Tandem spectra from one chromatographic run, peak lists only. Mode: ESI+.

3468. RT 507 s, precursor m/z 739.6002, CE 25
86.0971 <39> 184.0734 <1000> 185.0770 <115>

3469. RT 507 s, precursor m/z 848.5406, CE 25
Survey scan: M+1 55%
86.0972 <401> 146.9818 <1000> 162.9562 <69> 164.9535 <60> 184.0734 <179> 566.2156 <62> 575.5059 <237> 579.1999 <49> 597.4854 <715> 721.4772 <603> 780.4173 <67> 780.5510 <966> 789.4678 <54> 818.3128 <40>

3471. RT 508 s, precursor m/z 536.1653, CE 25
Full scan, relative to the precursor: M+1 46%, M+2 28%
91.0579 <44> 149.0451 <156> 167.0555 <224> 223.0636 <43> 239.0950 <95> 281.0508 <123> 299.0618 <1000> 344.9765 <116> 359.0283 <132> 415.0369 <219> 503.1059 <57>

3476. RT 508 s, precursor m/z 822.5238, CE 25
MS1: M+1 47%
86.0971 <291> 146.9818 <751> 184.0735 <254> 185.0771 <47> 549.4866 <203> 571.4706 <540> 695.4622 <516> 754.5355 <1000> 763.4457 <33>

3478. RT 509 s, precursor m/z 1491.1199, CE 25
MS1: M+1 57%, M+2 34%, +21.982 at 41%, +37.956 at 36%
86.0971 <55> 184.0735 <1000> 185.0770 <63> 732.5537 <45> 733.5555 <37> 758.5687 <44> 759.5753 <57> 1491.1208 <33>

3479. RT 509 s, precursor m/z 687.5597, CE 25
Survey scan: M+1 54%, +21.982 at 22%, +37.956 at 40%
102.1282 <1000> 233.9945 <32> 546.5258 <40>

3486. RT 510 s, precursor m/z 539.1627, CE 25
149.0447 <217> 167.0555 <355> 168.0563 <172> 169.0516 <159> 264.2687 <264> 265.2717 <364> 299.0617 <590> 300.0623 <953> 301.0595 <1000> 302.0597 <859> 362.0261 <159> 417.0367 <206> 418.0347 <525> 506.1058 <161>

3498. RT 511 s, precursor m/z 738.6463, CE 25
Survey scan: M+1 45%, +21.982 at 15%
86.0971 <38> 184.0735 <1000>

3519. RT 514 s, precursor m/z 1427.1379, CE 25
86.0971 <213> 146.9820 <216> 184.0735 <69> 522.5214 <36> 544.5070 <632> 668.4993 <1000> 727.5724 <979>

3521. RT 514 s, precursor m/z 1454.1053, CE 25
83.9489 <55> 86.0971 <360> 146.9819 <1000> 184.0735 <269> 549.4893 <194> 550.4906 <125> 571.4698 <573> 572.4742 <457> 695.4625 <521> 696.4645 <433> 754.5364 <981> 755.5396 <995>

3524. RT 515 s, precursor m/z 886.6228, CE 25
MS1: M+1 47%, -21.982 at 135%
135.9866 <6> 184.0733 <56> 283.0198 <30> 365.1071 <7> 470.8913 <6> 677.7562 <6> 719.2665 <6> 724.5693 <8> 886.6231 <1000>

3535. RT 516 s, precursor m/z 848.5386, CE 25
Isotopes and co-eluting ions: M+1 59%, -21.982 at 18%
86.0971 <271> 146.9820 <723> 184.0733 <42> 575.5034 <179> 597.4858 <749> 721.4779 <561> 780.5512 <1000>

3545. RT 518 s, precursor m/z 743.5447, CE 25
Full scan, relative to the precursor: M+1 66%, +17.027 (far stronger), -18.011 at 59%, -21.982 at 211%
86.0971 <198> 146.9818 <272> 162.9558 <308> 184.0735 <1000> 185.0773 <141> 538.4904 <43> 560.4722 <95> 684.4705 <288> 743.5505 <198>

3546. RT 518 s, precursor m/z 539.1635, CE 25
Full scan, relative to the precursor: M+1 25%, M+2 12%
149.0449 <211> 167.0553 <357> 168.0558 <177> 169.0523 <174> 299.0618 <501> 300.0618 <1000> 301.0594 <836> 302.0599 <883> 346.9740 <161> 347.9738 <120> 362.0257 <108> 417.0317 <180> 418.0334 <417> 506.1055 <242>

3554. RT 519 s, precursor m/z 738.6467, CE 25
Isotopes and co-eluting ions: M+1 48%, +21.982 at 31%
86.0972 <40> 184.0735 <1000>

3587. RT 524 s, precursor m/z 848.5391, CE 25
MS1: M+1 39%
86.0971 <280> 146.9820 <607> 184.0735 <311> 185.0769 <39> 575.5051 <178> 597.4860 <714> 721.4777 <514> 780.5515 <1000> 789.4760 <34>

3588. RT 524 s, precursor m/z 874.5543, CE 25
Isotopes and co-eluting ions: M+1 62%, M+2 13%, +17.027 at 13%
86.0971 <299> 146.9819 <730> 283.0189 <49> 601.5190 <190> 623.5010 <856> 747.4941 <598> 806.5670 <1000>

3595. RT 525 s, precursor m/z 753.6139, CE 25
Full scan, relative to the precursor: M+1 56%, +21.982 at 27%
86.0971 <45> 184.0735 <1000> 753.6140 <90>

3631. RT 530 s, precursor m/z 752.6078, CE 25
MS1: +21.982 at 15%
86.0971 <40> 184.0734 <1000>

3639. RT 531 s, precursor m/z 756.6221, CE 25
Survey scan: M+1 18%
86.0971 <50> 184.0735 <1000> 185.0770 <351> 186.0780 <284> 187.0813 <38> 756.6236 <60>

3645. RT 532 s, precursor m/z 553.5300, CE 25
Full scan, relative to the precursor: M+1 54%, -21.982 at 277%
553.5298 <1000> 553.7050 <6>

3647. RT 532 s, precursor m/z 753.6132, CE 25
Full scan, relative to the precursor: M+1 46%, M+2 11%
86.0971 <37> 184.0735 <1000> 753.6133 <39>

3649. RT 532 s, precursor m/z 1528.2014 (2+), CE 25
86.0971 <177> 86.1773 <57> 146.9819 <324> 198.0893 <53> 570.5473 <104> 592.5296 <382> 716.5220 <429> 767.6291 <31> 774.5911 <34> 775.5954 <1000> 776.5980 <61> 1528.2023 <155>

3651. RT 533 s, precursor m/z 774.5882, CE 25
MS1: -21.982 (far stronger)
86.0971 <336> 146.9819 <1000> 184.0733 <108> 385.2743 <39> 473.2907 <40> 569.5416 <262> 591.5233 <632> 715.5156 <468> 774.5889 <441>

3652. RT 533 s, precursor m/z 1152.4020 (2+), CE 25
86.0971 <277> 86.1775 <58> 146.9819 <727> 570.5479 <150> 571.5510 <58> 592.5297 <538> 593.5330 <200> 716.5221 <487> 717.5251 <210> 775.5954 <1000> 776.5986 <482> 777.5996 <63> 1528.2003 <44> 1529.2012 <51>

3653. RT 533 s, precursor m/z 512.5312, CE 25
258.3065 <112> 270.3064 <1000> 288.3170 <153> 512.5318 <61>

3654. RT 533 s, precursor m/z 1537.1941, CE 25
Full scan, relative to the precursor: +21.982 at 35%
86.0971 <57> 146.9819 <32> 184.0736 <1000> 185.0771 <64> 753.6132 <36> 754.6175 <39> 784.5859 <43> 785.5886 <46>

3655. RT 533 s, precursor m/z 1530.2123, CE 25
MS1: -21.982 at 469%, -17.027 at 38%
86.0971 <510> 146.9819 <1000> 184.0735 <731> 571.5535 <141> 592.5294 <430> 593.5333 <489> 594.5366 <172> 716.5228 <321> 717.5250 <429> 718.5286 <197> 775.5959 <648> 776.5986 <965> 777.6018 <564> 1530.2012 <135>

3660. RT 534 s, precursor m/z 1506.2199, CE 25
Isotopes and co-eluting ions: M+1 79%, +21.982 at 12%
86.0971 <47> 184.0734 <1000> 753.6132 <159> 1506.2189 <31>

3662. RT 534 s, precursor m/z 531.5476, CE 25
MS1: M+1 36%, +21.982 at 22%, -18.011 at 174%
259.3127 <110> 271.3125 <1000> 289.3233 <137> 513.5370 <84>

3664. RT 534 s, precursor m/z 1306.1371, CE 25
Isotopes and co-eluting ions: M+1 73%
86.0972 <246> 146.9819 <604> 570.5478 <164> 592.5298 <551> 716.5222 <457> 775.5958 <1000> 776.5996 <37>

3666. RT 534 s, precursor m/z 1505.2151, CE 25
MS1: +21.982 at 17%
86.0971 <46> 184.0735 <1000> 752.6078 <62> 753.6138 <81>

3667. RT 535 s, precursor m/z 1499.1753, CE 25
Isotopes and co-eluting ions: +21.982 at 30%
86.0971 <45> 184.0735 <1000> 746.5699 <86> 753.6135 <82> 1499.1752 <37>

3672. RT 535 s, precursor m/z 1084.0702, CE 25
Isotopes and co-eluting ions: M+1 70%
553.5300 <1000>

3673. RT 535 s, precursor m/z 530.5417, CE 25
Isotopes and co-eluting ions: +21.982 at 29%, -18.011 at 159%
258.3066 <107> 270.3063 <1000> 288.3168 <136> 512.5315 <65>

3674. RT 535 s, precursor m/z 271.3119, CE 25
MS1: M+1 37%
82.0659 <17> 271.3126 <1000>

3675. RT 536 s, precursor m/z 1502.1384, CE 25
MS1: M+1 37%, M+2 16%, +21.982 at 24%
86.0971 <38> 184.0735 <1000> 185.0771 <76> 753.6133 <85> 754.6167 <74>

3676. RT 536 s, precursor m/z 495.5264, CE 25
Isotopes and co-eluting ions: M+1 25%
271.3126 <1000> 495.5266 <60>

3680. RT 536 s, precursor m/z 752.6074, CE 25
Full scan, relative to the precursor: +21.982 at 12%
86.0971 <42> 184.0735 <1000>

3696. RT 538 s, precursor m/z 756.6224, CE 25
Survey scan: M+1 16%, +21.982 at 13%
86.0971 <53> 184.0735 <1000> 185.0770 <352> 186.0779 <273> 187.0813 <39> 756.6244 <58>

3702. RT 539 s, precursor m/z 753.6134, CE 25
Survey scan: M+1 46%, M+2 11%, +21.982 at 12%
86.0971 <38> 184.0735 <1000> 753.6138 <38>

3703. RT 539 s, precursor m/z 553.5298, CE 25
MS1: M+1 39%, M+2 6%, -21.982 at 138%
138.3854 <13> 553.5298 <1000>

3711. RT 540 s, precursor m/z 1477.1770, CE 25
86.0971 <256> 146.9819 <695> 184.0735 <224> 474.2957 <40> 570.5466 <194> 592.5293 <626> 716.5220 <568> 775.5952 <1000>

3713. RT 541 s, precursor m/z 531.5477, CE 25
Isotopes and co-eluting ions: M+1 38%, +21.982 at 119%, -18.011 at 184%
259.3120 <104> 271.3124 <1000> 289.3234 <143> 513.5427 <93>

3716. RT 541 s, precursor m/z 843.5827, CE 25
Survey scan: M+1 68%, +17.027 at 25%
86.0971 <230> 146.9819 <687> 184.0733 <69> 570.5474 <170> 592.5295 <536> 716.5216 <508> 775.5949 <1000>

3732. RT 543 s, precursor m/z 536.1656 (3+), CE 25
97.4792 <73> 167.0557 <208> 223.0636 <64> 239.0953 <99> 252.2692 <105> 264.2685 <445> 281.0524 <89> 299.0618 <1000> 344.9776 <63> 359.0290 <93> 415.0359 <260> 503.1080 <144> 506.4927 <67> 518.4921 <78>

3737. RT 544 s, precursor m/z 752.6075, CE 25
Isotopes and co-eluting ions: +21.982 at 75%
86.0971 <41> 184.0735 <1000> 752.6083 <32>

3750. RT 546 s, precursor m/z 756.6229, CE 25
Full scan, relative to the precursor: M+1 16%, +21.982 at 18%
86.0971 <71> 184.0735 <1000> 185.0771 <290> 186.0780 <222> 697.4643 <38> 756.6190 <38>

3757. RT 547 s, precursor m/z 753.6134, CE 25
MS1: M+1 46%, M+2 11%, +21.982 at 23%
86.0971 <37> 184.0736 <1000> 753.6133 <38>

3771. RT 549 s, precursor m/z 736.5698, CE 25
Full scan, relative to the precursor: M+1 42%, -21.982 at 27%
184.0736 <53> 184.1466 <15> 185.0764 <16> 359.2581 <14> 736.5699 <1000>

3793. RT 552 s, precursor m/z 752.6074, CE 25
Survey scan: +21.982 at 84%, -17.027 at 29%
86.0971 <38> 184.0735 <1000>

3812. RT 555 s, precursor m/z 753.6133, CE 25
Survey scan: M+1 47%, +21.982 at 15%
86.0971 <39> 184.0735 <1000> 753.6130 <39>

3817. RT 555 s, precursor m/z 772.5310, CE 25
86.0971 <43> 184.0735 <1000>

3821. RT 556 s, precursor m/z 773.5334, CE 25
86.0971 <40> 164.0085 <37> 184.0735 <1000> 185.0770 <133> 730.4867 <38>

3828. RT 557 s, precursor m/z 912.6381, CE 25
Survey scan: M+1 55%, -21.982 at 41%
184.0735 <47> 228.1651 <16> 365.1068 <7> 750.5865 <12> 912.6386 <1000>

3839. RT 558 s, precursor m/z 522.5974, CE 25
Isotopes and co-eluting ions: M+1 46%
97.4797 <12> 337.9753 <6> 522.5978 <1000>

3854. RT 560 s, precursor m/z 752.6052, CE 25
81.0706 <46> 86.0970 <51> 93.0704 <36> 95.0860 <35> 119.0858 <30> 164.0083 <55> 184.0734 <1000> 361.2733 <37> 362.2773 <59> 363.2807 <37> 387.2885 <47> 388.2924 <108> 389.2960 <78> 611.5011 <33>

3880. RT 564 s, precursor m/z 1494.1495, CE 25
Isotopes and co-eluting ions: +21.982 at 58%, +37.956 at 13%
86.0971 <45> 184.0735 <1000> 185.0770 <65> 734.5709 <49> 735.5724 <46> 760.5853 <45> 761.5891 <44>

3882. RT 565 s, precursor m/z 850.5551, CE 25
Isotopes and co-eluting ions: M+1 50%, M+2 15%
86.0971 <258> 86.9521 <57> 146.9819 <916> 184.0737 <68> 577.5192 <217> 599.5013 <653> 723.4935 <507> 782.5674 <1000>

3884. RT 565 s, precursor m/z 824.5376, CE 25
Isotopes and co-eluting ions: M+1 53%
84.0613 <43> 86.0971 <254> 146.9819 <520> 184.0735 <1000> 441.2404 <31> 551.5046 <168> 573.4858 <318> 697.4768 <344> 756.5511 <700>

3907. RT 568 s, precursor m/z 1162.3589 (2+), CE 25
86.0971 <299> 86.9521 <56> 97.4807 <37> 146.9819 <725> 577.5198 <169> 578.5248 <65> 599.5013 <492> 600.5050 <195> 723.4938 <471> 724.4977 <183> 782.5675 <1000> 783.5701 <434> 784.5729 <42> 1543.1522 <46>

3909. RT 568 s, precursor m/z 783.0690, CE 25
86.0971 <310> 95.0862 <39> 146.9819 <1000> 184.0735 <112> 577.5196 <153> 578.5237 <87> 599.5015 <347> 600.5047 <212> 723.4939 <189> 724.4968 <145>

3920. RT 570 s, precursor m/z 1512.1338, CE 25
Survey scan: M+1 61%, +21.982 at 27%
86.0971 <34> 184.0735 <1000> 760.5853 <144>

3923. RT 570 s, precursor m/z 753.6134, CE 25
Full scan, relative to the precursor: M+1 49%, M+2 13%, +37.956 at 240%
85.1019 <34> 86.0971 <39> 184.0735 <1000> 612.5433 <78> 753.6142 <32>

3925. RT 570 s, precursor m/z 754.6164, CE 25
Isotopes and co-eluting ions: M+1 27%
86.0971 <40> 184.0735 <1000> 185.0771 <144> 613.5475 <36> 754.6170 <37>

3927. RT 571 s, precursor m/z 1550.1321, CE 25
86.0971 <48> 184.0736 <1000> 185.0771 <93> 186.0781 <48> 760.5856 <92>

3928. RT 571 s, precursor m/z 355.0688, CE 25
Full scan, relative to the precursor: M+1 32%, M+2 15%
91.0580 <729> 114.0736 <52> 121.9813 <32> 268.9787 <53> 285.0098 <1000> 303.0198 <33> 355.0705 <937>

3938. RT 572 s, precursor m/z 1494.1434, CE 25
86.0971 <44> 184.0735 <1000> 734.5693 <86> 760.5854 <87> 1494.1503 <35>

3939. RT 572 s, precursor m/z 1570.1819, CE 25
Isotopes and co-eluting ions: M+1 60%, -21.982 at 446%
86.0971 <135> 146.9819 <164> 184.0735 <1000> 198.0891 <48> 599.5015 <38> 600.5051 <41> 626.5205 <38> 760.5843 <72> 782.5668 <56> 783.5701 <76> 808.5834 <43> 809.5853 <73> 810.5967 <111> 1570.1752 <43>

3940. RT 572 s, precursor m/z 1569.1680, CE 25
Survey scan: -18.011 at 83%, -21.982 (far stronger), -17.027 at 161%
86.0971 <497> 146.9819 <1000> 184.0734 <233> 599.5013 <287> 600.5045 <193> 625.5171 <291> 626.5201 <211> 723.4937 <241> 749.5091 <200> 750.5128 <197> 782.5672 <475> 783.5703 <411> 808.5823 <398> 809.5865 <415>

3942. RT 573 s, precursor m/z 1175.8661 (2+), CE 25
86.0971 <437> 146.9818 <1000> 577.5195 <112> 599.5020 <422> 600.5039 <209> 625.5177 <241> 723.4927 <393> 724.4971 <166> 749.5090 <175> 750.5101 <110> 782.5676 <761> 783.5701 <408> 808.5817 <396> 809.5856 <226>

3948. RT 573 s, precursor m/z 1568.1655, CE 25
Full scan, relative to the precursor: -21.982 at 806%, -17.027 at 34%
86.0971 <458> 86.9520 <54> 146.9819 <1000> 184.0735 <115> 198.0890 <121> 577.5194 <153> 599.5015 <460> 603.5359 <124> 625.5171 <495> 723.4933 <405> 749.5092 <400> 782.5670 <890> 808.5828 <864> 1568.1616 <100>

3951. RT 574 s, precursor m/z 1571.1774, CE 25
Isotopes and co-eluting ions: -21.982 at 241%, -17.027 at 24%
86.0971 <103> 146.9819 <79> 184.0735 <1000> 185.0771 <45> 198.0894 <43> 504.3458 <33> 760.5847 <32> 810.5959 <51> 811.6014 <42> 1571.1857 <34>

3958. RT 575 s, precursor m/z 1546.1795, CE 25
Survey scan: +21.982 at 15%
86.0971 <53> 184.0735 <1000> 760.5849 <82> 786.6006 <80>

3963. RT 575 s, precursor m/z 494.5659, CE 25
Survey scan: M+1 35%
97.4817 <29> 123.6446 <11> 242.2851 <5> 494.5663 <1000>

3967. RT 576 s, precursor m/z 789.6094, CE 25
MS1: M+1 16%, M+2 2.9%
86.0972 <52> 184.0736 <1000> 185.0771 <351> 186.0780 <250> 789.6113 <53>

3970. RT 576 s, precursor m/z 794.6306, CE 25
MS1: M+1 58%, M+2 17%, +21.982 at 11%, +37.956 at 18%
86.0971 <41> 184.0735 <1000> 794.6257 <37>

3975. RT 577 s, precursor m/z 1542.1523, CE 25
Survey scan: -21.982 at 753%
86.0971 <480> 146.9819 <1000> 184.0737 <286> 198.0893 <117> 577.5208 <162> 578.5223 <116> 599.5016 <482> 600.5056 <392> 723.4935 <356> 724.4970 <316> 757.5469 <56> 782.5681 <764> 783.5708 <710> 809.5770 <61>

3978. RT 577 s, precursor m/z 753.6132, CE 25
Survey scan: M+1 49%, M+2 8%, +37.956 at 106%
86.0971 <36> 184.0735 <1000> 753.6139 <41>

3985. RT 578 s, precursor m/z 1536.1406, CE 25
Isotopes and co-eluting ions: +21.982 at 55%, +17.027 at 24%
86.0971 <43> 184.0735 <1000> 786.6011 <139>

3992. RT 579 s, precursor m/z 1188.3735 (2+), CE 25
86.0971 <450> 146.9819 <1000> 599.5017 <260> 603.5383 <139> 625.5173 <536> 626.5198 <224> 723.4925 <213> 724.4952 <125> 749.5092 <475> 750.5142 <194> 782.5679 <516> 783.5716 <286> 808.5826 <964> 809.5854 <484>

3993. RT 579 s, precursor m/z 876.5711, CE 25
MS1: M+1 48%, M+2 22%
86.0971 <292> 146.9819 <649> 603.5358 <181> 625.5169 <692> 749.5082 <493> 808.5832 <1000>

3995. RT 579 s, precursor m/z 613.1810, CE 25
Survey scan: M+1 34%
91.0579 <317> 240.0963 <314> 283.2630 <706> 284.2671 <369> 311.2946 <425> 312.2973 <307> 328.3218 <710> 329.3249 <493> 355.0694 <296> 356.0714 <667> 356.3526 <650> 357.0685 <898> 357.3559 <454> 358.0683 <1000>

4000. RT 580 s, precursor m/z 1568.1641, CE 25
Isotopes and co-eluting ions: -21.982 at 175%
86.0971 <458> 146.9819 <1000> 599.5008 <297> 600.5043 <206> 625.5172 <335> 626.5208 <255> 723.4930 <246> 724.4977 <181> 749.5084 <230> 750.5129 <198> 782.5678 <475> 783.5703 <427> 808.5834 <474> 809.5857 <467>

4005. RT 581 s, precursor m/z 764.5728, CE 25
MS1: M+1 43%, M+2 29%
85.1017 <30> 102.1282 <1000> 184.0734 <410> 185.0771 <156> 186.0780 <157> 187.0815 <44> 387.2898 <101> 623.5411 <45>

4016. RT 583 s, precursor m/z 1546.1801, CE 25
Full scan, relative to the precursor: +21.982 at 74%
86.0971 <57> 184.0735 <1000> 760.5854 <87> 786.6000 <75>

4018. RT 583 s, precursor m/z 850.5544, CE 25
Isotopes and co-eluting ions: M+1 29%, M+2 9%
86.0971 <260> 86.9521 <51> 146.9819 <707> 162.9561 <41> 184.0735 <835> 577.5199 <216> 599.5010 <549> 723.4932 <499> 782.5670 <1000> 791.4910 <34>

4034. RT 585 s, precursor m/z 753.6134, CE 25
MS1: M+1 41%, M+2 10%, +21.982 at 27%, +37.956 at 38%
86.0971 <40> 184.0735 <1000> 753.6057 <53>

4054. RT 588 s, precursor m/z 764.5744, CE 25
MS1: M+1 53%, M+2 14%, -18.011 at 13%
102.1283 <1000>

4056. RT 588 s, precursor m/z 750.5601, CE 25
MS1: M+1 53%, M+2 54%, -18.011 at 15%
88.1127 <1000> 184.0735 <64>

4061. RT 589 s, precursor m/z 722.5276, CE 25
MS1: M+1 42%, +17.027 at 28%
184.0730 <54> 439.2024 <104> 495.2662 <875> 551.3290 <1000> 581.5325 <36> 607.3917 <875> 663.4543 <590> 722.5214 <32>

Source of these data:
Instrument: Thermo Q Exactive Orbitrap
Sample: method: positive ion mode; run type: pooled QC; material: Renal cancer cells (RCC4); chromatography: Reversed phase; ACQUITY UPLC CSH C18 (150 x 2.1mm,1.7um); sample source: Renal cancer cells (RCC4) Factor Value[Ion
Title: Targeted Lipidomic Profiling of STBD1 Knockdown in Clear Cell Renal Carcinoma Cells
